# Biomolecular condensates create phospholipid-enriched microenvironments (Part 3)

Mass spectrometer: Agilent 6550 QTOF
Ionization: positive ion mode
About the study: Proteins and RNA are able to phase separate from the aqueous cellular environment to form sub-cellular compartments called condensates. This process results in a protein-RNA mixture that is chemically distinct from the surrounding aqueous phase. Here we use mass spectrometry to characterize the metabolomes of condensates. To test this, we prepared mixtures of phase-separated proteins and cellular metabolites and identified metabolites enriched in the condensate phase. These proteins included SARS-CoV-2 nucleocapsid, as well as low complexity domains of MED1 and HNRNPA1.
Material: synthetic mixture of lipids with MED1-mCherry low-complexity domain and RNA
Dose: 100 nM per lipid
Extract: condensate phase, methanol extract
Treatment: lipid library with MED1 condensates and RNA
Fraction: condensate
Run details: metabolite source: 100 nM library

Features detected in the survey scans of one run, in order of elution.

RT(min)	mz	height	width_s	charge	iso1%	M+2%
0.14	315.271	2.9e3	16	-	-	-
0.14	260.151	2.0e3	24	-	-	-
0.14	421.403	1.2e3	7	-	-	-
0.16	385.306	1.7e3	7	-	-	-
0.17	428.406	1.4e3	21	-	-	-
0.19	430.317	1.2e3	15	-	-	-
0.19	445.320	1.0e3	7	-	-	-
0.21	274.237	1.2e3	8	-	-	-
0.21	360.239	1.2e3	8	-	-	-
0.23	357.281	2.0e3	11	-	-	-
0.23	372.343	1.5e3	7	-	-	-
0.23	174.148	1.3e3	11	-	-	-
0.23	218.175	1.3e3	11	-	-	-
0.23	497.437	1.3e3	8	-	-	-
0.23	346.223	1.2e3	11	-	-	-
0.23	254.182	1.2e3	9	-	-	-
0.23	429.375	1.1e3	10	-	-	-
0.24	465.466	1.2e3	8	-	-	-
0.24	386.253	1.1e3	9	-	-	-
0.26	119.085	1.7e3	8	-	-	-
0.27	484.469	1.3e3	5	-	-	-
0.27	116.107	1.2e3	12	-	-	-
0.27	338.312	1.2e3	16	-	-	-
0.29	467.443	1.6e3	9	-	-	-
0.29	293.211	1.5e3	16	-	-	-
0.29	439.350	1.5e3	7	-	-	-
0.29	456.437	1.4e3	19	-	-	-
0.29	159.157	1.3e3	9	-	-	-
0.29	552.568	1.1e3	12	-	-	-
0.29	255.266	1.1e3	11	-	-	-
0.31	453.366	1.2e3	19	-	-	-
0.32	343.261	1.6e3	4	-	-	-
0.32	244.158	1.6e3	8	-	-	-
0.32	231.176	1.4e3	15	-	-	-
0.34	124.080	2.9e3	8	-	-	-
0.34	258.172	2.3e3	27	-	-	-
0.34	107.085	2.0e3	16	-	-	-
0.34	401.344	1.5e3	21	-	-	-
0.34	304.247	1.5e3	22	-	-	-
0.34	458.347	1.3e3	13	-	-	-
0.34	291.231	1.2e3	13	-	-	-
0.34	483.421	1.2e3	7	-	-	-
0.34	212.171	1.0e3	12	-	-	-
0.36	97.101	1.4e3	15	-	-	-
0.37	436.343	1.6e3	17	-	-	-
0.37	93.070	1.3e3	6	-	-	-
0.39	439.392	2.0e3	9	-	-	-
0.39	540.496	1.5e3	17	-	-	-
0.41	150.092	1.9e3	16	-	-	-
0.41	209.118	1.4e3	16	-	-	-
0.41	455.387	1.3e3	10	-	-	-
0.41	315.308	1.1e3	8	-	-	-
0.42	329.287	3.2e3	20	-	-	-
0.42	427.393	1.9e3	18	-	-	-
0.42	385.308	1.7e3	15	-	-	-
0.42	369.272	1.7e3	25	-	-	-
0.42	43.017	1.6e3	8	-	-	-
0.42	259.190	1.5e3	7	-	-	-
0.42	284.190	1.4e3	6	-	-	-
0.42	170.088	1.3e3	10	-	-	-
0.42	481.427	1.3e3	7	-	-	-
0.42	299.195	1.2e3	10	-	-	-
0.42	438.398	9.1e2	7	-	-	-
0.44	200.135	1.8e3	12	-	-	-
0.44	396.386	1.8e3	9	-	-	-
0.44	472.399	1.6e3	8	-	-	-
0.44	552.498	1.5e3	14	-	-	-
0.44	384.276	1.4e3	10	-	-	-
0.44	374.255	1.4e3	20	-	-	-
0.44	495.476	1.4e3	17	-	-	-
0.44	427.431	1.2e3	9	-	-	-
0.44	312.218	1.2e3	15	-	-	-
0.44	190.144	1.2e3	11	-	-	-
0.44	497.471	1.2e3	7	-	-	-
0.44	398.291	1.1e3	6	-	-	-
0.44	335.257	1.1e3	13	-	-	-
0.46	154.124	1.2e3	7	-	-	-
0.47	312.260	2.0e3	9	-	-	-
0.47	372.344	1.9e3	11	-	-	-
0.47	113.096	1.6e3	15	-	-	-
0.47	251.163	1.5e3	7	-	-	-
0.47	479.447	1.5e3	11	-	-	-
0.47	374.325	1.5e3	24	-	-	-
0.47	395.315	1.5e3	8	-	-	-
0.47	419.314	1.4e3	24	-	-	-
0.47	455.426	1.3e3	8	-	-	-
0.47	254.219	1.2e3	9	-	-	-
0.47	260.221	1.2e3	17	-	-	-
0.47	439.350	1.2e3	6	-	-	-
0.47	402.285	1.0e3	6	-	-	-
0.47	314.198	9.0e2	9	-	-	-
0.49	242.181	2.6e3	15	-	-	-
0.49	237.147	2.6e3	11	-	-	-
0.49	85.065	2.4e3	9	-	-	-
0.49	139.094	2.2e3	23	-	-	-
0.49	228.166	2.1e3	20	-	-	-
0.49	467.414	2.0e3	11	-	-	-
0.49	357.276	1.7e3	10	-	-	-
0.49	467.382	1.6e3	8	-	-	-
0.49	469.443	1.6e3	25	-	-	-
0.49	196.138	1.6e3	5	-	-	-
0.49	341.241	1.5e3	6	-	-	-
0.49	181.086	1.5e3	15	-	-	-
0.49	218.175	1.4e3	8	-	-	-
0.49	155.070	1.4e3	5	-	-	-
0.49	329.322	1.3e3	14	-	-	-
0.49	566.513	1.3e3	25	-	-	-
0.49	240.202	1.2e3	14	-	-	-
0.49	149.133	1.2e3	7	-	-	-
0.49	141.128	1.1e3	9	-	-	-
0.49	452.410	1.0e3	8	-	-	-
0.51	568.492	1.1e3	7	-	-	-
0.52	486.414	1.3e3	8	-	-	-
0.59	129.066	5.1e4	16	-	-	-
0.60	279.160	4.7e4	42	-	-	-
0.60	209.189	3.5e4	41	-	-	-
0.60	171.138	3.5e4	43	-	-	-
0.60	368.254	3.4e4	9	-	-	-
0.60	433.103	3.4e4	7	-	-	-
0.60	149.060	3.1e4	11	-	-	-
0.60	199.169	3.1e4	43	-	-	-
0.60	222.120	2.6e4	6	-	-	-
0.60	325.273	2.4e4	10	-	-	-
0.62	641.108	5.2e4	18	-	-	-
0.62	239.163	3.2e4	11	-	-	-
0.64	493.270	2.4e4	6	-	-	-
0.64	308.188	2.4e4	10	-	-	-
0.67	214.086	4.6e4	18	-	-	-
0.67	312.189	2.6e4	10	-	-	-
0.67	229.144	2.3e4	9	-	-	-
0.72	168.102	5.3e4	18	-	-	-
0.72	253.264	3.3e4	14	-	-	-
0.72	203.106	3.0e4	41	-	-	-
0.79	372.078	2.6e4	8	-	-	-
0.80	224.165	3.3e4	40	-	-	-
0.80	322.295	2.5e4	42	-	-	-
0.82	143.082	3.7e4	10	-	-	-
0.85	209.156	5.2e4	42	-	-	-
0.85	196.170	3.9e4	26	-	-	-
0.85	236.165	3.8e4	41	-	-	-
0.85	239.158	3.4e4	16	-	-	-
0.85	354.286	3.0e4	42	-	-	-
0.85	308.279	2.4e4	6	-	-	-
0.87	280.191	2.9e4	41	-	-	-
0.87	267.160	2.2e4	6	-	-	-
0.90	370.259	3.4e4	42	-	-	-
0.92	432.238	4.4e4	41	-	-	-
0.94	549.345	2.1e4	4	-	-	-
0.97	569.270	3.0e4	8	-	-	-
1.00	372.239	3.3e4	23	-	-	-
1.02	706.453	2.6e4	21	-	-	-
1.02	935.644	2.4e4	20	-	-	-
1.03	380.337	1.9e4	10	-	-	-
1.05	903.379	4.2e4	18	1	58	-
1.07	934.640	3.8e4	21	-	-	-
1.07	424.364	2.8e4	14	-	-	-
1.07	438.380	1.7e4	14	-	-	-
1.08	346.259	2.0e4	19	-	-	-
1.10	316.251	2.0e4	14	-	-	-
1.10	388.306	1.7e4	16	-	-	-
1.12	325.273	3.7e4	26	-	-	-
1.12	553.275	3.5e4	16	-	-	-
1.12	468.391	3.4e4	12	-	-	-
1.12	341.270	3.0e4	25	-	-	-
1.12	496.422	2.2e4	11	-	-	-
1.12	289.250	2.1e4	13	-	-	-
1.12	676.469	1.9e4	11	-	-	-
1.12	285.134	1.7e4	9	-	-	-
1.12	235.169	1.7e4	12	-	-	-
1.12	482.407	1.7e4	10	-	-	-
1.12	298.202	1.6e4	11	-	-	-
1.12	400.343	1.6e4	8	-	-	-
1.12	264.196	1.6e4	11	-	-	-
1.12	383.318	1.5e4	9	-	-	-
1.14	313.237	3.6e4	41	-	-	-
1.14	230.175	2.5e4	24	-	-	-
1.14	281.210	1.8e4	16	-	-	-
1.14	301.207	1.6e4	10	-	-	-
1.14	275.236	1.3e4	8	-	-	-
1.15	254.175	4.8e4	41	-	-	-
1.15	327.254	3.0e4	25	-	-	-
1.15	236.128	2.8e4	23	-	-	-
1.15	286.239	2.4e4	20	-	-	-
1.15	353.305	2.4e4	24	-	-	-
1.15	267.124	2.2e4	15	-	-	-
1.15	329.271	2.2e4	14	-	-	-
1.15	328.287	2.1e4	20	-	-	-
1.15	197.118	2.0e4	15	-	-	-
1.15	254.141	2.0e4	12	-	-	-
1.15	347.013	1.9e4	15	-	-	-
1.15	219.102	1.8e4	10	-	-	-
1.15	402.322	1.7e4	10	-	-	-
1.15	179.107	1.5e4	7	-	-	-
1.17	315.257	3.2e4	27	-	-	-
1.17	267.196	3.2e4	26	-	-	-
1.17	355.320	2.8e4	20	-	-	-
1.17	339.289	2.6e4	24	-	-	-
1.17	267.229	2.3e4	20	-	-	-
1.17	211.133	2.1e4	19	-	-	-
1.17	109.101	1.9e4	11	-	-	-
1.17	220.144	1.8e4	7	-	-	-
1.17	288.219	1.7e4	10	-	-	-
1.17	181.050	1.7e4	8	-	-	-
1.17	473.265	1.6e4	7	-	-	-
1.17	165.090	1.5e4	10	-	-	-
1.17	89.034	1.4e4	6	-	-	-
1.17	283.189	1.4e4	6	-	-	-
1.18	227.164	4.9e4	42	-	-	-
1.18	299.258	4.3e4	40	-	-	-
1.18	283.263	4.2e4	42	-	-	-
1.18	213.149	3.9e4	42	-	-	-
1.18	257.176	3.7e4	42	-	-	-
1.18	299.223	3.4e4	40	-	-	-
1.18	342.227	3.3e4	42	-	-	-
1.18	317.056	3.2e4	22	-	-	-
1.18	229.144	3.2e4	25	-	-	-
1.18	355.285	2.6e4	25	-	-	-
1.18	300.255	2.5e4	24	-	-	-
1.18	330.265	2.5e4	22	-	-	-
1.18	287.226	2.5e4	17	-	-	-
1.18	161.096	2.4e4	13	-	-	-
1.18	111.044	2.3e4	16	-	-	-
1.18	258.207	2.3e4	11	-	-	-
1.18	267.159	2.2e4	15	-	-	-
1.18	272.224	2.1e4	15	-	-	-
1.18	281.247	2.0e4	12	-	-	-
1.18	215.128	2.0e4	11	-	-	-
1.18	273.175	2.0e4	10	-	-	-
1.18	287.187	1.9e4	10	-	-	-
1.18	313.145	1.9e4	9	-	-	-
1.18	356.319	1.9e4	12	-	-	-
1.18	239.200	1.9e4	11	-	-	-
1.18	295.262	1.8e4	9	-	-	-
1.18	302.235	1.8e4	13	-	-	-
1.18	199.097	1.7e4	10	-	-	-
1.18	386.328	1.7e4	13	-	-	-
1.18	569.435	1.6e4	11	-	-	-
1.18	259.203	1.6e4	8	-	-	-
1.18	191.107	1.6e4	8	-	-	-
1.18	205.086	1.6e4	5	-	-	-
1.18	629.153	1.5e4	5	-	-	-
1.18	129.065	1.5e4	9	-	-	-
1.18	307.262	1.4e4	4	-	-	-
1.18	262.179	1.4e4	7	-	-	-
1.18	623.328	1.4e4	5	-	-	-
1.18	922.010	1.4e4	9	-	-	-
1.18	228.200	1.4e4	5	-	-	-
1.18	296.187	1.3e4	4	-	-	-
1.18	193.122	1.3e4	5	-	-	-
1.18	317.285	1.3e4	6	-	-	-
1.20	307.300	5.4e4	36	1	29	-
1.20	227.200	5.3e4	42	-	-	-
1.20	582.301	5.1e4	13	1	38	-
1.20	371.316	4.9e4	30	-	-	-
1.20	207.065	4.9e4	23	-	-	-
1.20	311.257	4.8e4	41	-	-	-
1.20	285.242	4.8e4	40	-	-	-
1.20	313.273	4.8e4	42	-	-	-
1.20	283.226	4.7e4	41	-	-	-
1.20	213.185	4.5e4	42	-	-	-
1.20	297.279	4.3e4	42	-	-	-
1.20	195.138	4.0e4	41	-	-	-
1.20	271.191	3.9e4	41	-	-	-
1.20	285.207	3.8e4	42	-	-	-
1.20	327.289	3.7e4	25	-	-	-
1.20	271.227	3.6e4	42	-	-	-
1.20	368.255	3.6e4	28	-	-	-
1.20	149.060	3.6e4	27	-	-	-
1.20	341.305	3.3e4	26	-	-	-
1.20	249.185	3.1e4	24	-	-	-
1.20	323.185	3.1e4	42	-	-	-
1.20	257.211	3.0e4	26	-	-	-
1.20	243.159	3.0e4	28	-	-	-
1.20	349.346	2.9e4	24	-	-	-
1.20	246.171	2.9e4	26	-	-	-
1.20	512.416	2.8e4	9	-	-	-
1.20	314.271	2.8e4	25	-	-	-
1.20	309.171	2.8e4	21	-	-	-
1.20	301.239	2.8e4	24	-	-	-
1.20	284.295	2.7e4	14	-	-	-
1.20	181.122	2.7e4	25	-	-	-
1.20	336.327	2.6e4	18	-	-	-
1.20	341.196	2.5e4	15	-	-	-
1.20	243.195	2.4e4	24	-	-	-
1.20	372.315	2.4e4	24	-	-	-
1.20	253.216	2.4e4	13	-	-	-
1.20	210.117	2.4e4	13	-	-	-
1.20	167.107	2.3e4	15	-	-	-
1.20	343.287	2.3e4	15	-	-	-
1.20	256.263	2.3e4	12	-	-	-
1.20	363.362	2.3e4	14	-	-	-
1.20	328.212	2.2e4	16	-	-	-
1.20	259.158	2.2e4	15	-	-	-
1.20	358.297	2.2e4	15	-	-	-
1.20	342.303	2.1e4	18	-	-	-
1.20	253.179	2.1e4	18	-	-	-
1.20	265.181	2.1e4	15	-	-	-
1.20	244.191	2.1e4	16	-	-	-
1.20	183.102	2.1e4	12	-	-	-
1.20	585.431	2.1e4	16	-	-	-
1.20	369.336	2.1e4	16	-	-	-
1.20	308.280	2.0e4	15	-	-	-
1.20	339.336	2.0e4	12	-	-	-
1.20	360.274	2.0e4	18	-	-	-
1.20	344.282	2.0e4	20	-	-	-
1.20	232.155	2.0e4	12	-	-	-
1.20	216.159	1.9e4	11	-	-	-
1.20	273.208	1.9e4	13	-	-	-
1.20	357.300	1.9e4	10	-	-	-
1.20	383.351	1.9e4	12	-	-	-
1.20	261.242	1.9e4	11	-	-	-
1.20	197.154	1.9e4	11	-	-	-
1.20	229.180	1.9e4	9	-	-	-
1.20	169.086	1.9e4	9	-	-	-
1.20	275.164	1.9e4	13	-	-	-
1.20	185.117	1.9e4	11	-	-	-
1.20	278.211	1.9e4	11	-	-	-
1.20	279.269	1.8e4	9	-	-	-
1.20	202.144	1.8e4	7	-	-	-
1.20	338.234	1.8e4	9	-	-	-
1.20	200.129	1.8e4	9	-	-	-
1.20	279.231	1.8e4	13	-	-	-
1.20	419.088	1.8e4	11	-	-	-
1.20	370.334	1.8e4	15	-	-	-
1.20	185.153	1.7e4	12	-	-	-
1.20	211.169	1.7e4	10	-	-	-
1.20	309.279	1.7e4	9	-	-	-
1.20	353.340	1.7e4	10	-	-	-
1.20	250.182	1.7e4	11	-	-	-
1.20	318.227	1.6e4	12	-	-	-
1.20	303.270	1.6e4	10	-	-	-
1.20	274.201	1.6e4	13	-	-	-
1.20	282.279	1.6e4	6	-	-	-
1.20	153.092	1.6e4	9	-	-	-
1.20	296.213	1.6e4	7	-	-	-
1.20	427.378	1.5e4	9	-	-	-
1.20	270.171	1.5e4	7	-	-	-
1.20	228.232	1.5e4	9	-	-	-
1.20	385.331	1.5e4	6	-	-	-
1.20	397.367	1.4e4	8	-	-	-
1.20	195.102	1.4e4	5	-	-	-
1.20	212.165	1.4e4	4	-	-	-
1.20	309.241	1.4e4	7	-	-	-
1.20	399.344	1.4e4	6	-	-	-
1.20	332.057	1.3e4	6	-	-	-
1.20	414.361	1.2e4	4	-	-	-
1.20	245.173	1.2e4	7	-	-	-
1.20	300.220	1.2e4	4	-	-	-
1.22	199.134	2.7e4	25	-	-	-
1.22	223.169	2.6e4	26	-	-	-
1.22	163.075	2.5e4	17	-	-	-
1.22	251.200	2.3e4	19	-	-	-
1.22	309.205	2.0e4	15	-	-	-
1.22	265.215	2.0e4	12	-	-	-
1.22	225.184	2.0e4	12	-	-	-
1.22	327.078	1.9e4	11	-	-	-
1.22	123.080	1.9e4	8	-	-	-
1.22	95.085	1.8e4	12	-	-	-
1.22	298.278	1.7e4	9	-	-	-
1.22	367.321	1.7e4	10	-	-	-
1.22	242.180	1.5e4	7	-	-	-
1.22	518.340	1.4e4	4	-	-	-
1.22	298.244	1.4e4	4	-	-	-
1.22	213.113	1.4e4	4	-	-	-
1.23	532.355	3.1e4	12	1	56	-
1.23	556.442	2.2e4	5	-	-	-
1.25	853.378	3.8e4	4	1	69	-
1.27	916.709	4.3e4	6	1	56	-
1.27	972.771	4.0e4	6	1	57	-
1.27	930.724	3.9e4	6	1	58	-
1.27	958.755	3.9e4	5	1	57	-
1.27	1084.859	3.7e4	9	1	71	-
1.27	1028.797	3.5e4	5	1	66	-
1.27	1070.843	3.0e4	5	1	70	-
1.27	1042.812	2.9e4	6	1	67	-
1.27	739.376	1.7e4	4	-	-	-
1.27	902.693	1.7e4	4	-	-	-
1.27	918.372	1.7e4	4	-	-	-
1.27	888.676	1.3e4	6	-	-	-
1.28	539.431	5.1e4	8	1	39	-
1.28	511.400	4.2e4	9	1	36	-
1.28	219.174	2.5e4	21	-	-	-
1.28	525.415	2.3e4	8	-	-	-
1.28	711.345	1.8e4	7	-	-	-
1.28	406.234	1.8e4	6	-	-	-
1.28	805.563	1.4e4	6	-	-	-
1.28	497.384	1.2e4	7	-	-	-
1.28	816.622	1.0e4	6	-	-	-
1.30	630.494	4.8e4	9	1	39	-
1.30	683.314	1.7e4	7	-	-	-
1.30	483.368	1.2e4	7	-	-	-
1.30	616.478	6.2e3	6	-	-	-
1.32	1325.898	4.2e4	6	1	90	45
1.32	1344.574	2.8e4	6	2	178	-
1.32	708.511	1.5e4	7	1	50	-
1.32	655.284	1.3e4	6	-	-	-
1.32	221.153	9.0e3	6	-	-	-
1.32	572.487	8.9e3	5	-	-	-
1.33	679.449	3.3e4	6	-	-	-
1.33	607.392	2.4e4	7	1	44	-
